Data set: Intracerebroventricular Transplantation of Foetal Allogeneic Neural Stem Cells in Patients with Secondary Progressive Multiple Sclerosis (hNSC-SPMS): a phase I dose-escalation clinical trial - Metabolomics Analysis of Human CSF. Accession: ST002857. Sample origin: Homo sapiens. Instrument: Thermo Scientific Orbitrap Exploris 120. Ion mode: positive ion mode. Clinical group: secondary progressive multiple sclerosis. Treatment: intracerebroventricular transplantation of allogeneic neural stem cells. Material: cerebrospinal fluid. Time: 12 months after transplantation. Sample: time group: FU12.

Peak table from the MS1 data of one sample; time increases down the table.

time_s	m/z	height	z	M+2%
227	896.7969	1.4e5	-	-
227	825.8389	1.4e5	-	-
227	284.9102	1.3e5	-	-
227	873.3343	1.1e5	-	-
227	383.2041	1.0e5	-	-
227	626.8444	1.0e5	-	-
227	549.8603	9.7e4	-	-
227	367.2456	9.3e4	-	-
227	694.8318	9.1e4	-	-
227	558.8566	8.7e4	-	-
227	321.2400	8.6e4	-	-
227	846.8322	8.6e4	-	-
227	589.8531	7.7e4	-	-
227	854.8262	7.3e4	-	-
227	694.1172	7.2e4	-	-
227	818.2559	7.0e4	-	-
227	855.2072	7.0e4	1	-
227	693.1533	5.7e4	-	-
227	116.0820	5.7e4	-	-
227	598.8485	5.6e4	-	-
227	307.1880	5.3e4	-	-
227	922.8119	4.9e4	-	-
227	592.2638	3.9e4	-	-
227	808.5833	7.2e5	1	20
227	69.0447	3.3e5	-	-
227	872.8325	3.1e5	-	-
227	940.8203	2.8e5	-	-
227	974.8141	2.5e5	-	-
227	948.8148	2.0e5	-	-
227	859.8333	2.0e5	-	-
227	876.5715	1.3e5	1	-
227	782.5679	1.3e5	-	-
227	105.0425	1.2e5	-	-
227	345.8976	1.2e5	-	-
227	84.0809	1.2e5	-	-
227	80.9479	1.1e5	-	-
227	927.8200	1.1e5	-	-
227	834.5996	1.0e5	1	-
227	760.5859	9.7e4	-	-
227	757.8508	8.7e4	-	-
227	693.1169	8.3e4	-	-
227	353.2663	7.9e4	-	-
227	772.8561	7.8e4	-	-
227	941.3216	7.4e4	-	-
227	291.1931	7.3e4	-	-
227	121.0649	7.3e4	-	-
227	656.2264	6.6e4	-	-
227	467.1021	3.9e4	-	-
227	521.1185	4.9e5	-	-
227	88.1122	2.9e5	-	-
227	101.0712	2.1e5	-	-
227	413.8851	1.8e5	-	-
227	118.1228	1.7e5	-	-
227	535.1705	1.5e5	-	-
227	242.9255	1.1e5	-	-
227	248.1637	1.1e5	-	-
227	317.9027	1.1e5	-	-
227	835.6665	9.4e4	-	-
227	566.1764	7.0e4	-	-
227	611.1685	6.7e4	-	-
228	230.1400	7.1e5	-	-
228	559.0744	6.1e5	-	-
228	105.9538	5.9e5	-	-
228	350.1150	4.6e5	-	-
228	145.9792	4.1e5	-	-
228	213.1418	3.6e5	-	-
228	130.1591	3.5e5	-	-
228	165.1135	2.9e5	-	-
228	611.1970	2.7e5	1	-
228	575.1057	2.1e5	-	-
228	153.1386	1.9e5	-	-
228	561.0719	1.8e5	-	-
228	147.9774	1.6e5	-	-
228	405.2385	7.3e4	-	-
228	209.9460	6.1e5	-	-
228	355.8763	4.7e5	-	-
228	314.8498	3.7e5	-	-
228	226.0121	5.7e5	-	-
228	95.0440	5.2e5	-	-
228	131.0348	4.6e5	-	-
228	92.5035	4.2e5	-	-
228	83.5359	4.2e5	-	-
228	123.0404	3.8e5	-	-
228	187.9998	3.8e5	-	-
228	119.0292	3.7e5	-	-
228	291.8847	3.7e5	-	-
228	332.9111	3.6e5	-	-
228	408.0657	3.6e5	2	-
228	307.8997	3.5e5	-	-
228	114.5585	3.4e5	-	-
228	354.9321	3.3e5	-	-
228	112.5167	3.1e5	-	-
228	484.2683	2.9e5	-	-
228	522.1186	2.8e5	-	-
228	187.9813	2.1e5	-	-
228	167.9864	6.6e5	-	-
228	326.9202	6.0e5	-	-
228	117.9597	5.6e5	-	-
228	118.0294	5.4e5	-	-
228	142.9912	5.4e5	-	-
